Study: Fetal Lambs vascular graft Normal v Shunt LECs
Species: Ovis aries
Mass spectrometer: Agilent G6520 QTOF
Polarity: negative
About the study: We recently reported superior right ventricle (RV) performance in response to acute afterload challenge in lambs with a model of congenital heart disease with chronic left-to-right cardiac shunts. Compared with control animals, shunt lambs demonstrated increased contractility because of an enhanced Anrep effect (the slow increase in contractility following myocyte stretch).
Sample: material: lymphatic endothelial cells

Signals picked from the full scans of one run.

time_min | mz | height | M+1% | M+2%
13.45 | 482.870 | 4.0e3 | - | -
13.45 | 646.783 | 2.1e3 | - | -
13.45 | 368.884 | 2.0e3 | - | -
13.45 | 1109.634 | 1.7e3 | - | -
13.45 | 353.944 | 1.5e3 | - | -
13.47 | 1142.617 | 3.3e3 | 19 | -
13.47 | 338.931 | 3.3e3 | - | -
13.47 | 362.891 | 3.1e3 | - | -
13.47 | 1003.668 | 2.2e3 | - | -
13.47 | 300.988 | 2.0e3 | - | -
13.47 | 526.828 | 1.7e3 | - | -
13.47 | 663.854 | 1.7e3 | - | -
13.47 | 1195.595 | 1.5e3 | - | -
13.48 | 632.792 | 5.6e3 | - | -
13.48 | 877.707 | 3.0e3 | - | -
13.48 | 897.703 | 2.9e3 | - | -
13.48 | 1116.640 | 2.8e3 | - | -
13.48 | 282.099 | 1.6e3 | - | -
13.50 | 802.801 | 3.5e3 | - | -
13.50 | 333.879 | 3.2e3 | - | -
13.50 | 242.961 | 2.8e3 | - | -
13.50 | 386.863 | 2.1e3 | - | -
13.52 | 771.743 | 4.5e3 | 26 | -
13.52 | 1089.634 | 2.0e3 | - | -
13.52 | 1056.652 | 1.8e3 | - | -
13.52 | 1040.039 | 1.6e3 | - | -
13.52 | 716.833 | 1.6e3 | - | -
13.53 | 791.739 | 3.8e3 | - | -
13.53 | 305.027 | 2.1e3 | - | -
13.55 | 416.897 | 5.8e3 | - | -
13.55 | 402.878 | 3.6e3 | - | -
13.55 | 562.801 | 3.5e3 | - | -
13.55 | 983.670 | 2.7e3 | - | -
13.55 | 950.682 | 2.3e3 | - | -
13.55 | 386.858 | 2.1e3 | - | -
13.57 | 685.774 | 5.8e3 | - | -
13.57 | 844.721 | 3.5e3 | 18 | -
13.57 | 296.916 | 2.9e3 | - | -
13.57 | 754.081 | 1.6e3 | - | -
13.58 | 559.813 | 6.0e3 | - | -
13.58 | 256.923 | 3.8e3 | - | -
13.58 | 249.012 | 2.2e3 | - | -
13.58 | 252.903 | 2.2e3 | - | -
13.58 | 401.368 | 1.7e3 | - | -
13.60 | 738.757 | 4.6e3 | 14 | -
13.60 | 434.855 | 4.3e3 | - | -
13.60 | 453.850 | 2.0e3 | - | -
13.60 | 218.988 | 1.5e3 | - | -
13.62 | 478.824 | 1.6e3 | - | -
13.63 | 825.727 | 3.6e3 | - | -
13.63 | 305.021 | 1.7e3 | - | -
13.65 | 579.809 | 5.8e3 | 16 | -
13.65 | 156.955 | 1.6e3 | - | -
13.67 | 401.870 | 3.5e3 | - | -
13.67 | 613.799 | 2.6e3 | - | -
13.67 | 613.297 | 1.7e3 | - | -
13.68 | 984.691 | 1.6e3 | - | -
13.68 | 335.899 | 1.5e3 | - | -
13.70 | 192.998 | 1.9e3 | - | -
13.73 | 348.906 | 1.9e3 | - | -
13.73 | 353.874 | 1.8e3 | - | -
13.75 | 454.875 | 2.5e3 | - | -
13.78 | 198.966 | 2.8e3 | - | -
13.78 | 218.985 | 1.7e3 | - | -
13.83 | 263.036 | 2.0e3 | - | -
13.90 | 193.000 | 2.0e3 | - | -
13.90 | 352.862 | 1.6e3 | - | -
13.92 | 162.961 | 3.9e3 | - | -
13.92 | 212.937 | 1.6e3 | - | -
13.92 | 310.875 | 1.5e3 | - | -
13.95 | 143.107 | 1.9e3 | - | -
13.98 | 116.963 | 3.1e3 | - | -
13.98 | 256.913 | 2.3e3 | - | -
14.00 | 189.944 | 2.5e3 | - | -
14.00 | 268.924 | 1.7e3 | - | -
14.02 | 520.986 | 1.7e3 | - | -
14.03 | 98.952 | 1.5e3 | - | -
14.05 | 480.992 | 2.3e3 | - | -
14.08 | 221.019 | 4.7e3 | 13 | -
14.08 | 586.956 | 1.8e3 | - | -
14.10 | 171.138 | 1.9e3 | - | -
14.12 | 295.906 | 2.3e3 | - | -
14.15 | 996.010 | 2.1e3 | - | -
14.17 | 248.976 | 4.6e3 | - | -
14.17 | 415.021 | 1.7e3 | - | -
14.18 | 310.930 | 2.6e3 | - | -
14.20 | 416.891 | 2.6e3 | - | -
14.20 | 376.905 | 2.5e3 | - | -
14.20 | 252.900 | 1.8e3 | - | -
14.20 | 402.872 | 1.5e3 | - | -
14.23 | 248.973 | 4.7e3 | - | -
14.30 | 192.997 | 2.0e3 | - | -
14.30 | 408.854 | 1.6e3 | - | -
14.33 | 256.909 | 1.7e3 | - | -
14.38 | 983.995 | 2.4e3 | - | -
14.43 | 605.998 | 1.5e3 | - | -
14.47 | 628.768 | 2.5e3 | - | -
14.47 | 946.663 | 1.5e3 | - | -
14.48 | 456.834 | 4.1e3 | - | -
14.50 | 840.700 | 2.5e3 | - | -
14.50 | 376.904 | 1.5e3 | - | -
14.52 | 221.017 | 5.0e3 | - | -
14.52 | 408.851 | 2.2e3 | - | -
14.55 | 168.835 | 1.9e3 | - | -
14.58 | 442.110 | 4.9e3 | - | -
14.58 | 464.091 | 2.0e3 | - | -
14.58 | 82.975 | 1.8e3 | - | -
14.62 | 248.972 | 5.2e3 | - | -
14.62 | 179.012 | 1.5e3 | - | -
14.62 | 519.879 | 1.5e3 | - | -
14.63 | 373.921 | 3.7e3 | - | -
14.63 | 413.913 | 2.6e3 | - | -
14.65 | 267.957 | 3.5e3 | - | -
14.65 | 479.885 | 3.1e3 | - | -
14.65 | 307.951 | 2.4e3 | - | -
14.65 | 256.901 | 1.5e3 | - | -
14.67 | 161.993 | 4.8e3 | - | -
14.67 | 78.959 | 2.3e3 | - | -
14.67 | 429.888 | 1.8e3 | - | -
14.67 | 243.993 | 1.8e3 | - | -
14.68 | 189.937 | 2.3e3 | - | -
14.68 | 201.986 | 2.1e3 | - | -
14.68 | 495.862 | 1.9e3 | - | -
14.70 | 300.991 | 2.5e3 | - | -
14.70 | 366.962 | 2.1e3 | - | -
14.72 | 239.015 | 5.1e3 | - | -
14.72 | 173.966 | 2.1e3 | - | -
14.72 | 389.895 | 1.6e3 | - | -
14.72 | 472.920 | 1.6e3 | - | -
14.78 | 189.943 | 1.6e3 | - | -
14.82 | 350.038 | 1.7e3 | - | -
14.83 | 522.804 | 3.0e3 | - | -
14.83 | 154.946 | 2.5e3 | - | -
14.87 | 328.057 | 3.2e3 | - | -
14.88 | 562.798 | 1.7e3 | - | -
14.90 | 289.029 | 3.9e3 | 15 | -
14.90 | 267.047 | 3.6e3 | 19 | 17
14.92 | 206.914 | 1.8e3 | - | -
14.95 | 256.898 | 1.9e3 | - | -
14.97 | 578.773 | 1.6e3 | - | -
14.98 | 538.779 | 2.4e3 | - | -
15.00 | 472.812 | 2.9e3 | - | -
15.00 | 424.831 | 1.5e3 | 25 | -
15.02 | 244.905 | 5.7e3 | - | -
15.02 | 312.880 | 1.5e3 | - | -
15.03 | 548.145 | 4.4e3 | 38 | 14
15.03 | 379.145 | 2.2e3 | - | -
15.03 | 570.126 | 2.1e3 | - | -
15.05 | 379.140 | 2.3e3 | - | -
15.07 | 254.900 | 2.4e3 | - | -
15.07 | 244.962 | 1.9e3 | - | -
15.12 | 520.986 | 2.6e3 | 28 | -
15.12 | 317.026 | 2.5e3 | - | -
15.13 | 267.090 | 4.5e3 | - | -
15.13 | 496.969 | 4.1e3 | - | -
15.15 | 415.021 | 4.7e3 | 23 | -
15.15 | 457.032 | 3.3e3 | 29 | -
15.15 | 536.960 | 2.7e3 | 25 | -
15.17 | 480.993 | 4.6e3 | 32 | 13
15.17 | 602.933 | 2.3e3 | - | -
15.17 | 586.956 | 1.5e3 | 39 | -
15.18 | 430.996 | 2.7e3 | 28 | -
15.20 | 393.003 | 3.4e3 | - | -
15.20 | 192.996 | 2.4e3 | - | -
15.20 | 618.904 | 1.7e3 | 31 | -
15.22 | 154.915 | 1.5e3 | - | -
15.28 | 479.043 | 1.6e3 | - | -
15.30 | 273.124 | 3.8e3 | - | -
15.30 | 239.059 | 3.0e3 | - | -
15.30 | 538.981 | 2.7e3 | - | -
15.30 | 179.010 | 1.8e3 | - | -
15.30 | 512.944 | 1.8e3 | - | -
15.30 | 455.089 | 1.6e3 | - | -
15.30 | 554.958 | 1.6e3 | 28 | -
15.32 | 395.066 | 3.1e3 | 16 | -
15.32 | 228.127 | 2.5e3 | - | -
15.32 | 495.013 | 2.4e3 | - | -
15.32 | 501.028 | 1.9e3 | 32 | -
15.33 | 367.047 | 4.0e3 | - | -
15.33 | 366.984 | 3.5e3 | - | -
15.33 | 345.067 | 3.0e3 | 27 | -
15.33 | 517.000 | 2.5e3 | 26 | -
15.33 | 137.072 | 2.0e3 | - | -
15.33 | 433.018 | 2.0e3 | - | -
15.33 | 471.056 | 1.6e3 | - | -
15.37 | 154.940 | 2.3e3 | - | -
15.38 | 218.067 | 4.3e3 | - | -
15.38 | 267.121 | 1.7e3 | - | -
15.38 | 554.755 | 1.5e3 | - | -
15.38 | 189.062 | 1.5e3 | - | -
15.40 | 159.066 | 4.2e3 | - | -
15.40 | 174.043 | 2.2e3 | - | -
15.40 | 187.097 | 1.8e3 | - | -
15.40 | 412.819 | 1.6e3 | - | -
15.42 | 235.006 | 3.7e3 | - | -
15.42 | 222.887 | 1.7e3 | - | -
15.42 | 115.075 | 1.6e3 | - | -
15.42 | 414.812 | 1.6e3 | - | -
15.45 | 432.816 | 5.6e3 | - | -
15.45 | 366.843 | 4.6e3 | - | -
